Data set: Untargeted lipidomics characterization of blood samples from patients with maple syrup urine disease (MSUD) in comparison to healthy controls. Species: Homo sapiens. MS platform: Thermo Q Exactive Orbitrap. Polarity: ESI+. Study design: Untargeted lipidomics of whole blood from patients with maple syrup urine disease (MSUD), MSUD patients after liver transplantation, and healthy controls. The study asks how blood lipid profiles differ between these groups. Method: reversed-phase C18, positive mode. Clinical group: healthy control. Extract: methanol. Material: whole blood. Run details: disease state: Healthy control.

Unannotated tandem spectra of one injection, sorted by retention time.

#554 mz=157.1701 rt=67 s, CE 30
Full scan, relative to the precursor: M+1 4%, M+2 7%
MZ        rel_int
-------------------
74.1701   6
91.2357   6
91.5534   26
101.1077  9
103.0906  6
146.4955  6
157.1700  100

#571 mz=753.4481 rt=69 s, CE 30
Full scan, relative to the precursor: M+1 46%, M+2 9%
MZ        rel_int
-------------------
86.0974   7
104.9958  7
182.8294  7
184.0734  100
225.8169  8
360.7969  7
419.4339  7
531.7449  9

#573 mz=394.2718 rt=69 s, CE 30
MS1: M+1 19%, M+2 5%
MZ        rel_int
-------------------
54.6877   32
125.3937  30
214.0294  39
278.2843  100

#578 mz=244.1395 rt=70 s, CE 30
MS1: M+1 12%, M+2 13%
MZ        rel_int
-------------------
101.0091  25
119.0193  100
124.0246  5
137.0298  33
142.0351  50
160.0456  20
161.0661  74
179.0402  6
179.0765  41

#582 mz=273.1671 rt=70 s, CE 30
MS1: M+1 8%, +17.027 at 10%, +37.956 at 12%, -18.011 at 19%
MZ        rel_int
-------------------
54.8367   11
63.2541   10
65.8181   10
76.8342   11
78.8706   12
91.5549   40
252.0379  13
273.1667  100

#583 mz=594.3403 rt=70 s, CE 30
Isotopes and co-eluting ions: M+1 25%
MZ        rel_int
-------------------
50.6544   38
53.7078   41
56.6061   41
73.8496   43
74.2476   50
84.6269   50
86.7870   46
91.5530   100
131.0164  51
137.9496  48
221.5022  50
257.6323  66
490.9917  61

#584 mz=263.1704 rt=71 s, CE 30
MZ        rel_int
-------------------
59.9971   18
101.0085  24
116.0712  24
119.0193  100
137.0295  54
137.1205  17
161.0299  22
161.0663  98
179.0769  79

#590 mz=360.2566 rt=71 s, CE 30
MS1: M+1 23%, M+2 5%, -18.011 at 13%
MZ        rel_int
-------------------
120.0397  7
256.2632  17
262.0305  8
270.2251  13
296.2408  62
297.3324  8
314.2499  20
342.2461  100

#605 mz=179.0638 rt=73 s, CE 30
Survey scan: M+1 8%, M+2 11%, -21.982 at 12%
MZ        rel_int
-------------------
52.3210   10
83.6785   11
91.5518   26
132.5056  12
159.6548  14
179.0639  100

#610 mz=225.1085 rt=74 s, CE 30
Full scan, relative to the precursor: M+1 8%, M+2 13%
MZ        rel_int
-------------------
101.0091  13
119.0195  61
124.0246  9
137.0296  21
142.0351  100
160.0456  38
161.0660  38
179.0763  21

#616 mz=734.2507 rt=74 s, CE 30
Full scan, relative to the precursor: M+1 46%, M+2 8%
MZ        rel_int
-------------------
51.9615   19
59.8979   16
77.9104   20
163.1233  19
248.1443  23
464.4229  25
616.1755  100

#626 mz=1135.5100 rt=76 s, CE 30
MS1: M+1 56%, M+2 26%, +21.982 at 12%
MZ        rel_int
-------------------
184.0735  35
209.0192  15
340.8657  16
616.1779  100
859.5243  23

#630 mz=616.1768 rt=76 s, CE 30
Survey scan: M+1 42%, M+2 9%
MZ        rel_int
-------------------
56.0171   4
173.1196  5
557.1641  79
616.1776  100

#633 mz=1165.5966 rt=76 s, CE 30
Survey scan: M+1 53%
MZ        rel_int
-------------------
155.0098  61
315.1920  57
341.3062  100
402.6933  65
628.2736  72
656.4808  55
711.0638  56
821.5035  59

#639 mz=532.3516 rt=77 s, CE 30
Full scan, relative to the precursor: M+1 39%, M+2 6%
MZ        rel_int
-------------------
73.9585   21
80.0944   24
89.0604   100
97.8965   25
116.8673  26
133.0856  36
139.0217  48
144.1543  27
149.1462  23
398.9247  29
435.3667  38
465.1737  25
473.9297  28

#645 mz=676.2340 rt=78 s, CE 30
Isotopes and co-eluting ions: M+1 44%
MZ        rel_int
-------------------
557.1630  35
616.1771  100

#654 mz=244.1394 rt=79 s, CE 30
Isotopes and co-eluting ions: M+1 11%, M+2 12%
MZ        rel_int
-------------------
82.9991   4
101.0091  25
119.0193  100
124.0247  8
137.0298  33
142.0350  53
160.0455  19
161.0659  76
179.0403  6
179.0763  58

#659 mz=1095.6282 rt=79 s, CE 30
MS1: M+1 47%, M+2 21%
MZ        rel_int
-------------------
86.0970   7
124.9995  5
184.0734  100

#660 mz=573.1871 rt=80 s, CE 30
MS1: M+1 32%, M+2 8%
MZ        rel_int
-------------------
59.0615   100
59.0638   19
99.9746   18
194.1507  19
258.0828  24
385.3496  20
400.2226  22
563.3715  24

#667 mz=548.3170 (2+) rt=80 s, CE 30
MZ        rel_int
-------------------
76.0224   5
85.1018   4
86.0972   5
91.5505   5
139.1119  20
162.0226  4
179.0489  7
184.0733  100
650.4337  5

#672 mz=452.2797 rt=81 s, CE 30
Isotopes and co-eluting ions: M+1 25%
MZ        rel_int
-------------------
73.9591   7
78.9603   6
175.0154  8
280.2640  13
311.2576  100
350.9088  8

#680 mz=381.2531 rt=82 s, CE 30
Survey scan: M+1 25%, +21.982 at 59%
MZ        rel_int
-------------------
190.0861  100
190.1594  64
265.3090  17
268.7645  18
308.2005  31
381.2538  25

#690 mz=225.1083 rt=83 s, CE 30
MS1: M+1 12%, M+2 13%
MZ        rel_int
-------------------
101.0092  19
119.0194  63
124.0248  13
137.0298  20
142.0351  100
160.0459  33
161.0664  48
179.0765  31

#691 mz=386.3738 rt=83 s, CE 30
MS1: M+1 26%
MZ        rel_int
-------------------
294.2785  8
322.2508  7
326.3829  8
328.3205  100
368.2624  11

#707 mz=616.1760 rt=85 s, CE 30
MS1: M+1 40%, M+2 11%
MZ        rel_int
-------------------
89.0609   7
104.1077  24
355.6972  8
557.1630  74
616.1763  100

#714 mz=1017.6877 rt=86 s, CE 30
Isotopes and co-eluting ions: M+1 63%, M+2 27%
MZ        rel_int
-------------------
104.1075  32
184.0737  100
240.9221  11
341.8267  11
496.3372  13
773.4088  11
808.6659  14

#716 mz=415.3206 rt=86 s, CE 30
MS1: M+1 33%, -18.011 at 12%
MZ        rel_int
-------------------
60.0818   13
85.0294   66
119.0861  44
289.2168  17
415.3168  100

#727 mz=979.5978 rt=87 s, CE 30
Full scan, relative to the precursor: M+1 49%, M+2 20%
MZ        rel_int
-------------------
72.4100   7
73.7570   9
79.4793   8
86.7794   8
91.5533   14
104.7497  9
222.5066  10
313.2741  100
341.3044  19
375.5591  10
454.2917  15

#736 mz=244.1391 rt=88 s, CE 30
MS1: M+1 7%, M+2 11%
MZ        rel_int
-------------------
101.0092  25
119.0193  100
137.0295  39
142.0352  60
143.0561  7
160.0454  21
161.0661  86
179.0767  53

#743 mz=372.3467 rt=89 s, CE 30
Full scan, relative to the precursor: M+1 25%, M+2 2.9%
MZ        rel_int
-------------------
283.2631  100
372.3476  20

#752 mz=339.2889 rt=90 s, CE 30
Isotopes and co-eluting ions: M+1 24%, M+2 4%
MZ        rel_int
-------------------
89.8601   38
197.8041  46
259.7238  46
300.7594  46
323.8481  48
339.2880  100

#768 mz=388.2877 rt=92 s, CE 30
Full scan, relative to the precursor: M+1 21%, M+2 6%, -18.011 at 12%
MZ        rel_int
-------------------
71.0863   7
81.0705   5
88.0221   4
95.0865   4
111.0444  6
129.0548  12
147.0653  11
264.2671  4
284.2946  12
298.2567  9
324.2718  51
342.2812  12
370.2771  100

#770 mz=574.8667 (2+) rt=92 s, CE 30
MZ        rel_int
-------------------
91.5506   13
91.5555   21
111.0135  10
112.7771  9
139.1115  11
171.5797  10
184.0735  100
194.0538  11
264.2689  12
301.6075  12
353.7813  10
416.2581  12
503.5089  13
1021.6630 12

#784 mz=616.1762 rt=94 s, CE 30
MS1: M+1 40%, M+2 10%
MZ        rel_int
-------------------
63.9558   6
89.0602   8
282.2016  7
315.8239  7
359.3602  8
475.3393  9
557.1633  76
570.8251  8
616.1767  100

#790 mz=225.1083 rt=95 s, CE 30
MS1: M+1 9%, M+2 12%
MZ        rel_int
-------------------
69.9794   4
101.0089  16
119.0194  75
124.0246  10
130.1237  4
137.0298  33
142.0351  100
160.0455  36
161.0662  37
179.0767  29
196.2143  5

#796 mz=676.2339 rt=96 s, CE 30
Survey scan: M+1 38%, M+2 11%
MZ        rel_int
-------------------
184.0731  9
243.1016  4
557.1659  33
616.1775  100
618.1830  4

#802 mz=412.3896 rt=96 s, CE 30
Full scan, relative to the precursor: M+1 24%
MZ        rel_int
-------------------
59.0614   100
91.5520   13

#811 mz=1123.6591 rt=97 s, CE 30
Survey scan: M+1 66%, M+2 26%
MZ        rel_int
-------------------
86.0972   9
184.0735  100

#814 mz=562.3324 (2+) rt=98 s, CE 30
MZ        rel_int
-------------------
83.0863   5
86.0969   8
91.5502   10
91.5560   11
108.2886  5
139.1120  9
157.1270  5
162.0221  11
179.0485  16
184.0734  100
264.3556  5
308.0902  6
323.5216  5
908.4968  5

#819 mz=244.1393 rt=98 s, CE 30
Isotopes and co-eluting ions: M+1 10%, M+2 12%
MZ        rel_int
-------------------
101.0091  19
119.0193  73
137.0295  38
142.0350  58
160.0453  19
161.0659  100
179.0406  6
179.0768  49
184.0810  6
202.0926  5

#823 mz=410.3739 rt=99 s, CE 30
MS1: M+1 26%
MZ        rel_int
-------------------
59.0614   100

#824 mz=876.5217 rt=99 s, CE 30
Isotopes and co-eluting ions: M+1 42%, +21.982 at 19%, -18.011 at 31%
MZ        rel_int
-------------------
88.0399   44
184.0743  100
321.0792  39
341.3058  80
470.2808  38
771.2725  39

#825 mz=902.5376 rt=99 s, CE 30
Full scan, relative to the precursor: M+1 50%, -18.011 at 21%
MZ        rel_int
-------------------
127.8437  35
127.8770  42
180.2043  43
184.0739  57
202.9306  39
210.9966  45
245.9712  42
290.6909  47
299.8707  44
341.3037  100

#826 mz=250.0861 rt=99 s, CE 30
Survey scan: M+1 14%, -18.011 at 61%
MZ        rel_int
-------------------
53.6667   37
58.3129   40
60.9095   39
72.5385   45
78.4813   43
79.8724   41
82.1784   48
101.8017  45
232.0748  100

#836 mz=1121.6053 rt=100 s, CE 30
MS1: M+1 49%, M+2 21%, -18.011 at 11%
MZ        rel_int
-------------------
108.0237  89
116.0940  71
184.0733  100
218.9053  72
740.4761  94
946.5612  90

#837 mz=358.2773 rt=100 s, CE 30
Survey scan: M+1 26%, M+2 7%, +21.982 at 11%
MZ        rel_int
-------------------
54.9269   43
55.9039   46
75.8804   53
81.0701   65
260.1586  52
262.8770  50
358.2777  100

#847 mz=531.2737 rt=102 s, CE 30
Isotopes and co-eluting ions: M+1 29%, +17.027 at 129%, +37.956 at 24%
MZ        rel_int
-------------------
53.0043   4
118.1206  4
119.0860  100
133.0652  11
164.0858  4
226.7528  4
236.7453  4
290.9930  5
416.0425  4

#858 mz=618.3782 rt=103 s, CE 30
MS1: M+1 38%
MZ        rel_int
-------------------
51.9500   15
88.1130   100
134.9403  16
139.9242  18
197.9043  21
295.8629  18
296.2300  18

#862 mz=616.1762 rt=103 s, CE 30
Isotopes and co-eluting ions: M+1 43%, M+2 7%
MZ        rel_int
-------------------
78.9098   7
82.9476   7
83.0810   8
378.6602  10
557.1638  56
616.1751  100

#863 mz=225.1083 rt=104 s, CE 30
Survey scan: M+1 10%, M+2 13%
MZ        rel_int
-------------------
101.0089  18
107.0650  5
119.0195  55
124.0246  8
137.0297  19
139.9003  6
142.0351  100
160.0455  26
161.0659  31
165.0503  6
179.0767  22
196.8550  5

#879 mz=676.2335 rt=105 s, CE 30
MZ        rel_int
-------------------
86.0971   7
151.8167  4
184.0734  41
461.3222  6
493.3525  8
557.1652  22
581.9172  5
616.1776  100
617.3370  5
625.5532  4
647.7510  5

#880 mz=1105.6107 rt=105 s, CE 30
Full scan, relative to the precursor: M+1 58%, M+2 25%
MZ        rel_int
-------------------
207.2166  66
256.8457  75
320.6898  85
431.2836  73
449.6897  68
452.8193  69
493.2074  74
611.9697  99
621.5012  72
667.2952  100

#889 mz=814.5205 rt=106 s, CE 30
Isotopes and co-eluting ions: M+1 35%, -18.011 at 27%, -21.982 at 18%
MZ        rel_int
-------------------
69.0708   8
157.0425  8
184.0734  100
371.3897  8
379.2525  7
418.3217  8

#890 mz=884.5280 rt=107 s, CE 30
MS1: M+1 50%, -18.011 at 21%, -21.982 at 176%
MZ        rel_int
-------------------
88.8808   39
110.9107  34
184.0730  100
433.1330  39
510.9687  47
698.0674  46

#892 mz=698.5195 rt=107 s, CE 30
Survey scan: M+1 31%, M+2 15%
MZ        rel_int
-------------------
55.0433   64
96.0034   75
113.0003  73
184.0740  87
195.2189  100
307.0252  76
688.7003  89

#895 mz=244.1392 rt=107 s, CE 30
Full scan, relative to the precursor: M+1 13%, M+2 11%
MZ        rel_int
-------------------
98.0496   5
101.0090  29
119.0192  100
124.0248  7
137.0296  34
142.0350  58
160.0453  14
161.0659  78
165.8567  4
179.0768  50
184.0825  6
228.0607  5

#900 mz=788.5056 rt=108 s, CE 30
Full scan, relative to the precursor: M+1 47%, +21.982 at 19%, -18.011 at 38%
MZ        rel_int
-------------------
86.0199   10
123.8724  11
184.0735  100
738.6279  14
773.0814  13

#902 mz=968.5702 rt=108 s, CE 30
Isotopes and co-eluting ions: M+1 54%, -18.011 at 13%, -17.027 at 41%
MZ        rel_int
-------------------
95.0860   37
155.0103  43
184.0737  37
321.0832  30
325.2431  33
341.3052  100
364.2460  33
502.3151  40
511.1578  35
536.8571  36
543.1848  38
782.5920  34
888.2022  34

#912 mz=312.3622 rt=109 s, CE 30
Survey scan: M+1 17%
MZ        rel_int
-------------------
51.0241   4
84.9158   5
102.9645  5
170.9700  5
259.1868  6
312.3621  100

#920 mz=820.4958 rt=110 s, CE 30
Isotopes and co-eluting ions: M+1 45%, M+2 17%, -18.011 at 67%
MZ        rel_int
-------------------
109.1013  12
135.9346  13
184.0731  100
705.6136  14
725.7676  15
801.9171  14

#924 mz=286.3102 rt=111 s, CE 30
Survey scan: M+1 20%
MZ        rel_int
-------------------
56.5799   7
57.3378   7
58.0661   35
60.1086   11
88.1774   8
88.8164   7
91.5510   18
91.5564   14
158.4390  8
267.7638  9
286.3100  100

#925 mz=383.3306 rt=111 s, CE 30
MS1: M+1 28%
MZ        rel_int
-------------------
51.0389   32
141.0446  39
218.0286  32
383.3301  100

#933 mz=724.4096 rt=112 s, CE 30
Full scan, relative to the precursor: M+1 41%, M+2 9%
MZ        rel_int
-------------------
88.1128   100

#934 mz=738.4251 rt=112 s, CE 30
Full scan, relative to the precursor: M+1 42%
MZ        rel_int
-------------------
60.0817   4
102.1283  100

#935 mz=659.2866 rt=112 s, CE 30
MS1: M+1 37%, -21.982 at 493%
MZ        rel_int
-------------------
89.0603   41
120.0454  21
121.0966  22
148.8429  22
238.1782  20
499.7662  20
659.2951  100

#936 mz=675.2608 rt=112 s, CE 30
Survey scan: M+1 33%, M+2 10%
MZ        rel_int
-------------------
83.8646   84
150.8535  87
184.0733  100
249.1982  75
488.8936  93
574.1729  98
615.1856  100

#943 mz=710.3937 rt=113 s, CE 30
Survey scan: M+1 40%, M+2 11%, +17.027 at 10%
MZ        rel_int
-------------------
74.0974   100
76.0181   5
133.0541  5
570.2463  6
658.2834  6

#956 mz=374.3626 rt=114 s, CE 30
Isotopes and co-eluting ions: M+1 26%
MZ        rel_int
-------------------
53.0032   9
60.9795   11
72.9021   10
84.8849   10
134.9623  11
259.1942  14
271.8150  12
326.3409  22
374.3624  100

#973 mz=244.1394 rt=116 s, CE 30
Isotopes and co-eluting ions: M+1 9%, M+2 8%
MZ        rel_int
-------------------
101.0089  23
119.0193  100
124.0250  7
137.0296  34
142.0350  55
160.0457  17
161.0659  71
179.0765  58
184.0818  6

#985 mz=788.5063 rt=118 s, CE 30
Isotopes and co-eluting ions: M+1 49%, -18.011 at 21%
MZ        rel_int
-------------------
86.0972   7
184.0734  100

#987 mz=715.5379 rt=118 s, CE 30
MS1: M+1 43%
MZ        rel_int
-------------------
86.0971   7
184.0733  100

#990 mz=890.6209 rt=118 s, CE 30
MZ        rel_int
-------------------
86.0973   10
124.9999  5
184.0734  100
185.0755  5

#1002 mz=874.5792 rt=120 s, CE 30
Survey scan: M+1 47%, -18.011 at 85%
MZ        rel_int
-------------------
86.0971   8
124.9999  5
184.0735  100

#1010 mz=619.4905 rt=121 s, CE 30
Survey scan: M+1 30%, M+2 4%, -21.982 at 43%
MZ        rel_int
-------------------
58.9191   17
83.0508   20
98.9732   19
100.1348  19
109.9255  19
141.8819  19
278.7946  22
339.2499  100
476.0076  24
588.4549  23
619.4872  80

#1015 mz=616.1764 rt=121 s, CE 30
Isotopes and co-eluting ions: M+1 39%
MZ        rel_int
-------------------
74.9063   14
76.0185   13
89.0605   23
146.9822  16
297.2702  20
302.8878  16
433.7469  26
557.1652  81
616.1788  100

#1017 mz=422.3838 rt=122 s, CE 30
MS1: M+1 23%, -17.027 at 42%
MZ        rel_int
-------------------
93.9372   93
99.8852   94
197.8383  100
327.2097  94

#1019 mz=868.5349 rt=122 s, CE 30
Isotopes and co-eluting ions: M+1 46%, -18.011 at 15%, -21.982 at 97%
MZ        rel_int
-------------------
75.0150   46
81.0707   88
86.0970   43
95.0866   43
117.0694  45
171.7926  48
184.0740  100
341.3040  50
590.7916  53
665.5062  71

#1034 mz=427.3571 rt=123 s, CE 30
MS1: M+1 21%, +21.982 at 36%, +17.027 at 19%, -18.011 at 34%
MZ        rel_int
-------------------
54.8710   23
57.5061   28
59.0614   40
61.1727   25
65.7578   23
68.4866   26
69.8709   24
71.8680   30
79.8399   26
91.5556   100
127.9344  33
149.7642  30
221.1581  36

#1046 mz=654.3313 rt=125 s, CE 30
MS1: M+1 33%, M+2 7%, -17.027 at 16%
MZ        rel_int
-------------------
78.9311   35
182.0653  33
331.0165  36
637.3074  100

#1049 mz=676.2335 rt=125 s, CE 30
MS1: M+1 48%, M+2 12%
MZ        rel_int
-------------------
69.4804   5
74.8520   5
91.5534   10
104.2845  5
109.2530  5
110.8316  5
146.5619  6
242.4518  6
325.1332  6
557.1616  21
616.1774  100

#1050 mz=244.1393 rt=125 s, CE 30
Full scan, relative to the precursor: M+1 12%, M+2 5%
MZ        rel_int
-------------------
81.0666   4
101.0090  15
119.0193  100
137.0296  38
142.0351  44
147.9709  4
160.0458  14
161.0661  70
179.0768  39

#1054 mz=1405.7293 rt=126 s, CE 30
MZ        rel_int
-------------------
116.9202  4
184.0744  4
314.0173  4
379.8231  5
459.3475  4
557.1624  12
558.1660  7
616.1763  100
617.1800  76
765.2818  5
940.5659  5
1054.8806 5

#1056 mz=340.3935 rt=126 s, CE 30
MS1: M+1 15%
MZ        rel_int
-------------------
117.0987  3
127.9238  3
192.0763  3
196.0270  3
209.1172  3
279.0498  3
303.7122  3
340.3939  100

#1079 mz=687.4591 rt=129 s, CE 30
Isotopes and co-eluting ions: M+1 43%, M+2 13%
MZ        rel_int
-------------------
67.0554   45
71.0863   47
78.0009   37
85.9783   36
99.0810   54
119.0402  37
179.1435  97
277.2164  100
589.4767  61
668.1391  47

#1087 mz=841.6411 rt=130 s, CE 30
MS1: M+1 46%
MZ        rel_int
-------------------
86.0971   8
184.0734  100

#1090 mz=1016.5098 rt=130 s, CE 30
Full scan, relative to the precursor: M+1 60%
MZ        rel_int
-------------------
557.1616  19
616.0775  6
616.1772  100

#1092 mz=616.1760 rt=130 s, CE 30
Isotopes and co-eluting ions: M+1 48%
MZ        rel_int
-------------------
53.3619   25
71.1640   28
88.4902   29
91.5504   78
91.5563   74
97.5851   28
230.6826  36
260.3774  36
526.6456  41
557.1651  68
616.1746  100

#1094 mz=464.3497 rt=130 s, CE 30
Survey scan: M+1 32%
MZ        rel_int
-------------------
88.1131   5
316.9724  4
423.3233  100
441.3319  4
458.0533  4

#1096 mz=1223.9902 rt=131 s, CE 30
MZ        rel_int
-------------------
423.3235  100
441.3347  6

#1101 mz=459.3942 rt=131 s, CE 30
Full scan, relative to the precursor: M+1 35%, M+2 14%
MZ        rel_int
-------------------
52.3732   7
58.8401   8
59.0614   100
67.3718   9
71.5050   9
79.3606   8
105.7435  10
115.6784  8
175.7150  10
279.6122  11
304.4142  9

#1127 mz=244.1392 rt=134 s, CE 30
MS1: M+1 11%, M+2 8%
MZ        rel_int
-------------------
101.0088  30
119.0194  100
124.0250  7
131.1247  5
137.0294  32
142.0350  62
160.0457  16
161.0659  66
166.8188  5
179.0768  60
184.0824  6
191.0423  5
